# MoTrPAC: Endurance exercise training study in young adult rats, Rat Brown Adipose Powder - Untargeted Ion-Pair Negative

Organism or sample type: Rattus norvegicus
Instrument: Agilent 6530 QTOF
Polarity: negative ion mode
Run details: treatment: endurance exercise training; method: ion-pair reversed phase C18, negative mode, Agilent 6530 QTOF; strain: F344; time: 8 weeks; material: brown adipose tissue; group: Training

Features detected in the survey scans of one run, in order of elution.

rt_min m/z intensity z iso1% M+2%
14.98 526.293 1.2e4 - - -
14.98 868.518 1.2e4 1 58 22
14.98 598.309 1.1e4 - - -
14.98 1043.611 1.1e4 1 62 28
14.98 755.212 8.0e3 1 25 -
14.98 483.273 7.7e3 - - -
14.98 1148.654 6.9e3 1 76 -
14.98 945.232 5.0e3 - - -
14.98 1128.591 5.0e3 1 54 -
14.98 1001.564 4.1e3 - - -
14.98 986.608 4.0e3 - - -
14.98 1030.210 3.8e3 - - -
14.98 825.235 3.3e3 - - -
14.98 925.167 2.9e3 - - -
14.98 205.083 2.5e3 - - -
15.00 775.276 1.0e4 1 34 -
15.00 860.252 8.4e3 1 37 -
15.00 446.287 7.0e3 - - -
15.00 1114.624 6.9e3 - - -
15.00 687.324 6.7e3 1 36 -
15.00 684.349 4.9e3 1 43 -
15.00 383.291 3.2e3 - - -
15.00 275.202 2.9e3 - - -
15.00 854.503 2.8e3 - - -
15.00 911.200 2.6e3 - - -
15.02 1052.337 1.1e4 1 50 -
15.02 1019.611 1.0e4 1 79 19
15.02 655.421 8.7e3 1 44 -
15.02 557.363 7.9e3 1 40 -
15.02 543.307 7.5e3 - - -
15.02 653.292 7.1e3 1 31 -
15.02 1104.589 3.6e3 - - -
15.02 620.358 3.4e3 - - -
15.02 742.249 2.8e3 - - -
15.02 648.324 2.7e3 - - -
15.03 1124.653 1.2e4 1 60 24
15.03 1090.621 1.1e4 1 73 -
15.03 646.234 7.1e3 1 31 -
15.03 1080.589 7.0e3 1 63 17
15.03 731.210 5.3e3 1 37 -
15.03 540.331 5.2e3 1 34 -
15.03 1175.601 4.7e3 1 43 -
15.03 1165.567 4.2e3 1 47 -
15.03 546.285 3.9e3 - - -
15.03 816.190 2.6e3 - - -
15.05 660.349 1.3e4 1 31 12
15.05 1097.679 7.0e3 1 58 -
15.05 504.310 6.5e3 - - -
15.05 558.287 6.2e3 - - -
15.05 830.502 4.7e3 1 49 20
15.05 816.485 2.6e3 - - -
15.07 921.231 1.2e4 1 28 10
15.07 271.228 1.2e4 1 15 -
15.07 858.533 7.7e3 1 63 22
15.07 1006.209 7.6e3 1 28 10
15.07 349.206 5.4e3 - - -
15.07 522.295 3.7e3 - - -
15.07 1054.342 2.5e3 - - -
15.08 251.202 1.1e4 1 22 -
15.08 496.266 7.9e3 - - -
15.08 1091.187 5.4e3 1 33 -
15.08 447.216 5.1e3 1 25 -
15.08 1176.162 3.1e3 1 45 -
15.08 943.511 2.8e3 1 52 -
15.08 356.206 2.5e3 - - -
15.10 604.361 9.4e3 - - -
15.10 1050.319 9.1e3 1 46 -
15.10 433.236 6.4e3 - - -
15.10 502.294 6.2e3 - - -
15.10 496.231 5.8e3 - - -
15.10 544.286 4.4e3 - - -
15.10 679.306 4.3e3 - - -
15.10 409.307 4.1e3 - - -
15.10 937.215 3.9e3 - - -
15.10 975.500 3.7e3 - - -
15.10 1116.636 3.6e3 1 69 -
15.10 1072.303 2.5e3 1 46 -
15.12 424.178 1.2e4 1 24 11
15.12 767.260 7.7e3 1 24 -
15.12 472.302 6.3e3 - - -
15.12 852.236 5.0e3 - - -
15.12 567.288 4.6e3 - - -
15.12 568.254 4.1e3 - - -
15.12 611.271 4.0e3 1 34 -
15.12 1022.192 2.5e3 - - -
15.13 631.336 1.2e4 1 35 -
15.13 307.195 1.1e4 - - -
15.13 647.320 9.2e3 - - -
15.13 628.361 5.5e3 1 46 -
15.13 464.278 4.1e3 1 27 -
15.13 390.312 3.1e3 - - -
15.13 313.169 3.0e3 - - -
15.13 1161.630 3.0e3 1 52 -
15.13 716.314 2.5e3 - - -
15.15 897.231 1.2e4 1 33 9
15.15 982.207 8.5e3 1 27 -
15.15 1052.651 7.3e3 1 44 -
15.15 573.422 6.2e3 1 32 -
15.15 639.327 6.0e3 - - -
15.15 636.350 4.9e3 - - -
15.15 834.532 4.4e3 1 62 -
15.15 1137.630 4.3e3 - - -
15.15 537.256 4.3e3 - - -
15.15 1076.653 4.2e3 1 54 -
15.15 680.363 4.2e3 - - -
15.15 569.321 3.9e3 - - -
15.15 1152.164 3.7e3 1 37 -
15.15 806.500 3.1e3 - - -
15.15 480.307 2.5e3 - - -
15.17 1067.186 5.6e3 1 30 -
15.17 544.293 4.4e3 - - -
15.17 457.402 2.9e3 - - -
15.18 381.232 1.1e4 1 29 -
15.18 473.231 6.2e3 1 29 -
15.18 656.832 6.1e3 - - -
15.18 607.261 5.6e3 1 36 -
15.18 741.809 5.5e3 - - -
15.18 826.787 4.3e3 - - -
15.18 316.921 4.1e3 - - -
15.18 574.333 3.0e3 - - -
15.18 849.065 2.7e3 - - -
15.18 629.245 2.7e3 1 48 -
15.18 1081.718 2.5e3 - - -
15.18 996.741 2.5e3 - - -
15.20 297.244 1.0e4 1 18 -
15.20 594.267 1.0e4 1 24 -
15.20 486.876 6.8e3 - - -
15.20 571.854 6.6e3 - - -
15.20 572.304 5.5e3 1 29 -
15.20 594.133 4.9e3 1 32 -
15.20 679.110 4.7e3 1 31 -
15.20 679.248 4.6e3 - - -
15.20 231.943 4.4e3 - - -
15.20 911.764 4.3e3 - - -
15.20 656.367 3.9e3 1 65 -
15.20 764.222 3.6e3 - - -
15.20 367.231 3.5e3 - - -
15.20 764.087 3.0e3 - - -
15.22 401.899 5.6e3 - - -
15.22 593.304 4.5e3 - - -
15.22 438.269 4.3e3 - - -
15.22 801.529 3.2e3 - - -
15.23 716.256 1.2e4 1 29 -
15.23 502.293 1.0e4 1 31 -
15.23 801.234 8.7e3 1 34 -
15.23 886.212 6.3e3 1 30 -
15.23 549.320 5.4e3 - - -
15.23 161.093 5.3e3 - - -
15.23 543.327 4.7e3 - - -
15.23 923.654 4.6e3 - - -
15.23 971.188 4.3e3 - - -
15.23 692.314 4.2e3 - - -
15.23 1056.165 4.0e3 - - -
15.23 570.321 3.8e3 - - -
15.23 398.328 3.1e3 - - -
15.23 1030.615 2.5e3 - - -
15.23 1141.144 2.5e3 - - -
15.25 563.272 1.3e4 1 30 -
15.25 458.349 1.1e4 1 28 -
15.25 838.269 8.0e3 1 39 -
15.25 425.258 7.4e3 1 37 -
15.25 648.249 7.4e3 1 26 -
15.25 687.384 7.4e3 1 36 -
15.25 461.323 7.3e3 - - -
15.25 923.247 5.4e3 - - -
15.25 386.195 5.4e3 - - -
15.25 733.227 4.6e3 - - -
15.25 383.222 4.2e3 - - -
15.25 665.341 3.9e3 - - -
15.25 205.084 3.9e3 - - -
15.25 1008.225 3.8e3 - - -
15.25 940.624 3.7e3 - - -
15.25 713.353 3.7e3 - - -
15.25 999.640 3.0e3 - - -
15.25 777.293 2.9e3 - - -
15.25 673.368 2.9e3 1 42 -
15.25 818.203 2.9e3 - - -
15.25 399.324 2.6e3 - - -
15.27 753.292 1.0e4 1 37 -
15.27 585.304 8.6e3 - - -
15.27 924.371 7.8e3 1 47 -
15.27 389.309 7.6e3 - - -
15.27 460.284 6.0e3 - - -
15.27 469.284 4.6e3 - - -
15.27 528.474 4.2e3 - - -
15.27 914.609 3.7e3 - - -
15.27 662.368 3.3e3 - - -
15.27 586.321 3.1e3 - - -
15.27 375.251 2.8e3 - - -
15.27 1104.682 2.7e3 - - -
15.28 1078.669 1.2e4 1 50 21
15.28 622.233 9.8e3 1 20 -
15.28 973.627 8.8e3 1 49 -
15.28 1019.650 8.2e3 1 44 15
15.28 707.213 6.2e3 - - -
15.28 1163.646 4.6e3 - - -
15.28 792.190 3.8e3 - - -
15.28 513.311 3.5e3 1 33 -
15.28 1058.604 3.2e3 - - -
15.28 1041.633 2.6e3 1 67 -
